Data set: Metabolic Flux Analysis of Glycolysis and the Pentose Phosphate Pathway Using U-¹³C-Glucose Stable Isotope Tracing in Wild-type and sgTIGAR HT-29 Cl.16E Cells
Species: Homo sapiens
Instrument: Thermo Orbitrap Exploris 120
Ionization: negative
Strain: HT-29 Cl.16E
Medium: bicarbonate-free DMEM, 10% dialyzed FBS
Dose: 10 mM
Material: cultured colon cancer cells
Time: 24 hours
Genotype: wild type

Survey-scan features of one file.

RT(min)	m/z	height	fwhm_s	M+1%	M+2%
0.02	168.989	8.2e5	2	-	-
0.04	116.929	3.4e5	1	-	-
0.05	162.839	4.0e5	1	-	-
0.06	232.975	1.3e6	9	7	-
0.06	168.989	7.9e5	5	-	-
0.06	187.861	6.7e5	2	-	-
0.06	141.868	5.0e5	2	4	-
0.06	189.858	5.0e5	2	6	-
0.06	214.880	3.1e5	6	-	-
0.06	186.898	3.1e5	4	-	-
0.07	160.842	5.4e5	8	-	-
0.07	162.839	5.2e5	2	3	33
0.07	226.932	2.4e5	9	-	-
0.07	143.865	3.5e5	7	-	-
0.08	189.858	4.1e5	1	8	21
0.09	162.839	4.9e5	2	-	-
0.09	141.868	4.1e5	6	-	-
0.09	73.030	3.0e5	1	-	-
0.11	86.000	2.3e5	3	-	-
0.12	116.929	3.3e5	2	-	-
0.14	189.858	3.7e5	9	-	-
0.15	116.929	3.5e5	4	-	-
0.18	119.947	4.0e5	6	-	-
0.18	201.025	2.7e5	1	-	-
0.18	86.000	2.2e5	2	-	-
0.20	73.030	3.2e5	3	-	-
0.22	116.929	3.8e5	3	-	-
0.22	201.026	2.8e5	7	-	-
0.24	86.000	2.3e5	4	-	-
0.26	73.030	3.0e5	2	-	-
0.27	86.000	2.3e5	1	-	-
0.29	73.030	3.1e5	3	-	-
0.29	116.929	3.7e5	5	-	-
0.30	119.947	3.9e5	5	-	-
0.30	86.000	2.3e5	2	-	-
0.33	773.588	2.9e5	2	63	-
0.33	915.599	5.3e5	2	64	-
0.33	112.052	3.8e5	3	-	-
0.34	607.070	1.7e6	2	30	85
0.34	407.296	1.5e6	1	30	-
0.34	655.422	1.1e6	2	42	-
0.34	425.306	8.5e5	1	29	-
0.34	661.439	7.5e5	2	51	-
0.34	585.329	6.1e5	2	40	-
0.34	611.063	4.0e5	2	-	-
0.34	243.899	3.9e5	2	-	-
0.34	201.026	3.8e5	5	-	-
0.34	564.344	2.7e5	2	55	-
0.34	463.012	2.6e5	1	-	-
0.34	627.058	2.4e5	2	-	-
0.34	141.868	2.1e5	3	-	-
0.34	623.065	9.9e5	1	38	91
0.34	239.060	9.4e5	8	-	-
0.34	555.286	6.3e5	2	50	-
0.34	85.004	5.7e5	1	-	-
0.34	567.286	5.5e5	2	-	-
0.34	165.041	3.7e5	2	-	-
0.34	718.417	3.5e5	2	-	-
0.34	359.154	2.9e5	2	-	-
0.34	158.939	2.6e5	2	-	-
0.34	189.858	2.3e5	5	-	-
0.34	402.991	2.1e5	1	-	-
0.35	489.277	2.1e6	2	30	6
0.35	862.445	2.0e6	1	54	14
0.35	321.207	1.4e6	1	-	-
0.35	874.445	1.3e6	1	67	27
0.35	449.135	1.3e6	2	39	-
0.35	543.296	1.2e6	2	36	-
0.35	116.929	9.4e5	2	-	-
0.35	375.185	8.0e5	2	-	-
0.35	402.135	7.4e5	2	26	-
0.35	626.039	7.2e5	1	24	75
0.35	437.240	5.5e5	1	-	-
0.35	157.123	5.4e5	2	-	-
0.35	656.947	4.1e5	2	-	-
0.35	162.839	3.8e5	2	-	-
0.35	91.022	3.7e5	2	-	-
0.35	299.026	3.7e5	2	-	-
0.35	373.045	3.5e5	2	-	-
0.35	219.175	2.8e5	2	-	-
0.35	126.905	2.6e5	3	-	-
0.35	395.262	2.6e5	1	-	-
0.35	527.088	2.5e5	2	-	-
0.35	734.412	2.4e5	1	-	-
0.35	890.440	2.2e5	2	-	-
0.35	469.251	2.1e5	2	-	-
0.35	233.155	2.0e6	2	16	-
0.35	434.266	1.8e6	2	26	-
0.35	242.176	1.1e6	2	19	-
0.35	570.260	1.1e6	1	40	-
0.35	410.222	9.6e5	1	-	-
0.35	558.260	8.7e5	2	31	-
0.35	468.970	5.5e5	2	-	-
0.35	550.282	5.3e5	2	-	-
0.35	451.151	4.8e5	1	-	-
0.35	73.030	4.4e5	27	-	-
0.35	421.227	4.0e5	2	-	-
0.35	878.439	3.5e5	1	-	-
0.35	865.502	3.4e5	2	-	-
0.35	534.262	3.3e5	1	-	-
0.35	459.231	3.0e5	1	-	-
0.35	361.187	3.0e5	2	-	-
0.35	390.240	2.9e5	2	-	-
0.35	447.064	2.8e5	1	-	-
0.35	678.386	2.8e5	2	-	-
0.35	372.161	2.5e5	2	-	-
0.35	529.317	2.4e5	2	-	-
0.35	601.017	2.3e5	2	-	-
0.35	418.130	2.3e5	1	-	-
0.35	291.091	2.3e5	2	-	-
0.35	120.032	2.2e5	5	-	-
0.35	187.861	2.2e5	6	-	-
0.35	250.145	2.0e6	2	15	-
0.35	899.346	1.5e6	2	64	68
0.35	359.165	1.1e6	2	-	-
0.35	507.288	8.0e5	2	49	-
0.35	547.308	5.1e5	2	-	-
0.35	429.195	4.7e5	1	-	-
0.35	418.974	4.7e5	3	-	-
0.35	413.338	4.2e5	3	-	-
0.35	412.192	4.2e5	1	-	-
0.35	277.166	4.0e5	2	-	-
0.35	302.165	3.6e5	2	-	-
0.35	297.047	3.4e5	2	-	-
0.36	203.087	1.7e6	2	-	-
0.36	911.346	1.2e6	2	50	54
0.36	116.929	1.1e6	1	-	-
0.36	425.057	6.9e5	2	-	-
0.36	495.337	6.0e5	2	-	-
0.36	420.145	5.0e5	3	-	-
0.36	518.967	2.4e5	2	-	-
0.36	349.242	2.4e5	1	-	-
0.36	501.357	2.1e6	2	-	-
0.36	502.361	2.0e6	2	-	-
0.36	500.354	2.0e6	2	-	-
0.36	499.351	1.6e6	2	-	-
0.36	498.347	1.5e6	2	-	-
0.36	221.155	1.3e6	3	-	-
0.36	505.371	1.1e6	2	-	-
0.36	819.518	6.8e5	3	-	-
0.36	481.299	6.2e5	2	-	-
0.36	378.157	5.2e5	2	-	-
0.36	825.539	4.3e5	3	-	-
0.36	893.365	3.2e5	1	-	-
0.36	892.371	2.6e5	1	-	-
0.36	121.270	2.2e5	1	-	-
0.37	504.367	1.7e6	2	-	-
0.37	719.243	1.3e6	1	47	57
0.37	309.280	1.2e6	2	-	-
0.37	497.344	1.0e6	2	-	-
0.37	496.341	8.8e5	2	-	-
0.37	350.125	8.5e5	1	-	-
0.37	297.311	8.3e5	3	-	-
0.37	337.311	8.1e5	2	-	-
0.37	658.517	7.8e5	2	-	-
0.37	385.307	7.4e5	3	-	-
0.37	751.248	7.0e5	2	-	-
0.37	713.322	7.0e5	1	-	-
0.37	697.469	6.1e5	2	-	-
0.37	656.501	6.1e5	2	-	-
0.37	659.520	6.0e5	1	-	-
0.37	745.503	5.8e5	3	-	-
0.37	307.264	5.4e5	4	-	-
0.37	765.264	5.1e5	1	-	-
0.37	413.197	4.9e5	2	-	-
0.37	285.053	4.9e5	2	-	-
0.37	112.986	4.5e5	5	-	-
0.37	381.232	4.5e5	2	-	-
0.37	427.053	4.5e5	2	-	-
0.37	494.334	4.4e5	2	-	-
0.37	154.064	3.8e5	3	-	-
0.37	381.241	3.7e5	2	-	-
0.37	367.231	3.2e5	1	-	-
0.37	101.061	3.0e5	5	-	-
0.37	492.046	1.3e6	2	-	-
0.37	669.437	1.0e6	2	-	-
0.37	295.296	9.9e5	3	-	-
0.37	299.309	8.7e5	3	-	-
0.37	506.374	7.5e5	3	-	-
0.37	753.296	6.9e5	2	-	-
0.37	295.264	6.7e5	3	-	-
0.37	297.280	6.6e5	2	-	-
0.37	353.200	6.1e5	3	-	-
0.37	116.025	5.9e5	4	-	-
0.37	203.074	5.2e5	2	-	-
0.37	472.056	4.7e5	3	-	-
0.37	614.544	4.4e5	2	-	-
0.37	606.860	3.8e5	3	-	-
0.37	294.244	3.5e5	2	-	-
0.37	486.069	3.5e5	2	-	-
0.37	409.236	3.4e5	2	-	-
0.37	291.233	3.2e5	3	-	-
0.37	96.960	3.2e5	2	-	-
0.37	317.139	3.0e5	2	-	-
0.37	751.523	2.7e5	2	-	-
0.38	347.203	1.8e6	3	-	-
0.38	630.485	1.4e6	2	-	-
0.38	297.302	1.2e6	3	26	-
0.38	223.134	1.1e6	2	-	-
0.38	267.273	1.1e6	4	-	-
